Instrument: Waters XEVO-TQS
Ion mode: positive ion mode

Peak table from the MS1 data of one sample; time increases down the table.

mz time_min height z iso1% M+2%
764.082 8.65 5.3e7 - - -
764.210 8.65 5.2e7 - - -
716.772 8.65 4.9e7 - - -
717.093 8.65 4.6e7 - - -
716.708 8.68 5.1e7 - - -
687.452 8.89 1.3e8 - - -
687.772 8.89 1.3e8 - - -
687.388 8.89 1.3e8 - - -
687.516 8.89 1.3e8 - - -
687.708 8.89 1.3e8 - - -
687.836 8.89 1.3e8 - - -
687.644 8.89 1.3e8 - - -
687.580 8.89 1.3e8 - - -
687.900 8.89 1.3e8 - - -
683.482 8.89 1.2e8 - - -
687.964 8.89 1.2e8 - - -
688.028 8.89 1.1e8 - - -
688.092 8.89 1.1e8 - - -
358.310 8.89 1.0e8 - - -
623.240 8.92 6.3e7 - - -
623.496 8.92 6.2e7 - - -
623.048 8.92 6.0e7 - - -
623.304 8.92 6.0e7 - - -
623.368 8.92 5.9e7 - - -
279.553 8.92 5.9e7 - - -
804.862 8.92 5.5e7 - - -
623.624 8.92 5.4e7 - - -
761.137 8.96 8.5e7 - - -
761.201 8.96 8.3e7 - - -
761.265 8.96 7.2e7 - - -
761.329 8.96 7.1e7 - - -
279.489 8.96 6.8e7 - - -
848.266 8.96 6.4e7 - - -
716.196 8.96 6.1e7 - - -
657.682 8.96 6.1e7 - - -
848.394 8.96 5.9e7 - - -
848.330 8.96 5.8e7 - - -
848.138 8.96 5.7e7 - - -
623.560 8.96 5.7e7 - - -
623.688 8.96 4.9e7 - - -
655.442 8.99 8.8e7 - - -
655.378 8.99 8.4e7 - - -
657.490 8.99 7.6e7 - - -
655.698 8.99 7.2e7 - - -
655.890 8.99 7.2e7 - - -
656.210 8.99 7.1e7 - - -
656.146 8.99 6.8e7 - - -
655.826 8.99 6.5e7 - - -
716.516 8.99 6.0e7 - - -
623.176 8.99 5.9e7 - - -
716.004 8.99 5.6e7 - - -
848.522 8.99 5.5e7 - - -
624.072 8.99 5.5e7 - - -
715.940 8.99 5.5e7 - - -
848.074 8.99 5.3e7 - - -
672.407 8.99 5.2e7 - - -
622.984 8.99 5.1e7 - - -
624.008 8.99 5.0e7 - - -
116.199 8.99 4.9e7 - - -
716.836 8.99 4.8e7 - - -
716.772 8.99 4.8e7 - - -
623.816 8.99 4.7e7 - - -
623.880 8.99 4.6e7 - - -
624.136 8.99 4.6e7 - - -
832.326 8.99 4.5e7 - - -
847.946 8.99 4.3e7 - - -
700.448 8.99 4.3e7 - - -
656.274 9.02 7.2e7 - - -
656.018 9.02 7.0e7 - - -
804.670 9.02 6.4e7 - - -
623.112 9.02 6.0e7 - - -
623.432 9.02 6.0e7 - - -
68.936 9.02 5.8e7 - - -
657.811 9.02 5.6e7 - - -
115.878 9.02 5.2e7 - - -
623.752 9.02 5.0e7 - - -
700.063 9.02 4.8e7 - - -
848.010 9.02 4.8e7 - - -
700.191 9.02 4.8e7 - - -
699.999 9.02 4.8e7 - - -
700.255 9.02 4.7e7 - - -
658.515 9.02 4.4e7 - - -
700.512 9.02 4.4e7 - - -
658.707 9.02 4.3e7 - - -
658.003 9.02 4.2e7 - - -
671.895 9.02 4.0e7 - - -
657.362 9.06 8.3e7 - - -
657.554 9.06 8.0e7 - - -
657.426 9.06 7.9e7 - - -
657.618 9.06 7.5e7 - - -
656.082 9.06 6.9e7 - - -
655.762 9.06 6.8e7 - - -
655.954 9.06 6.7e7 - - -
716.068 9.06 6.1e7 - - -
848.458 9.06 5.8e7 - - -
657.747 9.06 5.8e7 - - -
68.872 9.06 5.6e7 - - -
848.586 9.06 5.6e7 - - -
654.418 9.06 5.5e7 - - -
116.070 9.06 5.5e7 - - -
672.215 9.06 5.0e7 - - -
657.939 9.06 5.0e7 - - -
849.034 9.06 4.9e7 - - -
700.319 9.06 4.9e7 - - -
68.680 9.06 4.4e7 - - -
849.226 9.06 4.3e7 - - -
700.576 9.06 4.2e7 - - -
658.067 9.06 4.0e7 - - -
716.388 9.09 6.1e7 - - -
278.593 9.09 6.0e7 - - -
69.192 9.09 5.6e7 - - -
716.964 9.09 5.4e7 - - -
716.900 9.09 5.2e7 - - -
672.151 9.09 5.1e7 - - -
672.343 9.09 5.1e7 - - -
849.098 9.09 5.0e7 - - -
68.744 9.09 5.0e7 - - -
700.127 9.09 4.9e7 - - -
672.279 9.09 4.9e7 - - -
69.256 9.09 4.9e7 - - -
672.599 9.09 4.6e7 - - -
115.814 9.09 4.5e7 - - -
565.429 9.13 8.7e7 - - -
565.493 9.13 8.2e7 - - -
565.557 9.13 8.1e7 - - -
565.621 9.13 8.0e7 - - -
565.365 9.13 7.6e7 - - -
565.173 9.13 7.5e7 - - -
565.749 9.13 7.4e7 - - -
565.301 9.13 7.4e7 - - -
565.685 9.13 7.3e7 - - -
565.237 9.13 6.8e7 - - -
716.324 9.13 6.2e7 - - -
565.877 9.13 6.1e7 - - -
69.000 9.13 6.0e7 - - -
69.128 9.13 6.0e7 - - -
565.109 9.13 5.9e7 - - -
69.064 9.13 5.9e7 - - -
115.942 9.13 5.8e7 - - -
116.135 9.13 5.7e7 - - -
116.006 9.13 5.5e7 - - -
716.644 9.13 5.2e7 - - -
672.471 9.13 5.1e7 - - -
672.535 9.13 4.8e7 - - -
700.384 9.13 4.7e7 - - -
115.750 9.13 4.3e7 - - -
671.959 9.13 4.1e7 - - -
655.506 9.16 7.7e7 - - -
657.874 9.16 5.0e7 - - -
849.162 9.16 4.9e7 - - -
69.320 9.16 4.5e7 - - -
577.401 9.19 1.2e8 - - -
577.273 9.19 1.2e8 - - -
577.465 9.19 1.1e8 - - -
577.529 9.19 1.1e8 - - -
577.337 9.19 1.1e8 - - -
577.593 9.19 1.1e8 - - -
577.209 9.19 1.1e8 - - -
577.145 9.19 1.1e8 - - -
577.657 9.19 1.0e8 - - -
577.721 9.19 1.0e8 - - -
577.081 9.19 1.0e8 - - -
577.785 9.19 9.4e7 - - -
577.977 9.19 8.9e7 - - -
577.017 9.19 8.9e7 - - -
577.913 9.19 8.4e7 - - -
578.105 9.19 8.0e7 - - -
804.222 9.19 7.8e7 - - -
804.030 9.19 6.9e7 - - -
761.393 9.19 6.6e7 - - -
806.974 9.23 1.3e8 - - -
759.473 9.23 1.3e8 - - -
759.985 9.23 1.3e8 - - -
807.423 9.23 1.3e8 - - -
759.537 9.23 1.3e8 - - -
807.359 9.23 1.3e8 - - -
805.950 9.23 1.2e8 - - -
807.487 9.23 1.2e8 - - -
782.199 9.23 1.2e8 - - -
759.729 9.23 1.2e8 - - -
782.391 9.23 1.2e8 - - -
759.601 9.23 1.2e8 - - -
807.551 9.23 1.1e8 - - -
782.071 9.23 1.1e8 - - -
759.665 9.23 1.1e8 - - -
782.327 9.23 1.1e8 - - -
764.402 9.23 1.1e8 - - -
807.615 9.23 1.1e8 - - -
764.466 9.23 1.1e8 - - -
782.456 9.23 1.1e8 - - -
786.361 9.23 1.1e8 - - -
782.135 9.23 1.1e8 - - -
764.274 9.23 1.1e8 - - -
764.146 9.23 1.1e8 - - -
782.520 9.23 1.1e8 - - -
786.297 9.23 1.1e8 - - -
786.169 9.23 1.0e8 - - -
764.530 9.23 1.0e8 - - -
764.210 9.23 1.0e8 - - -
786.104 9.23 1.0e8 - - -
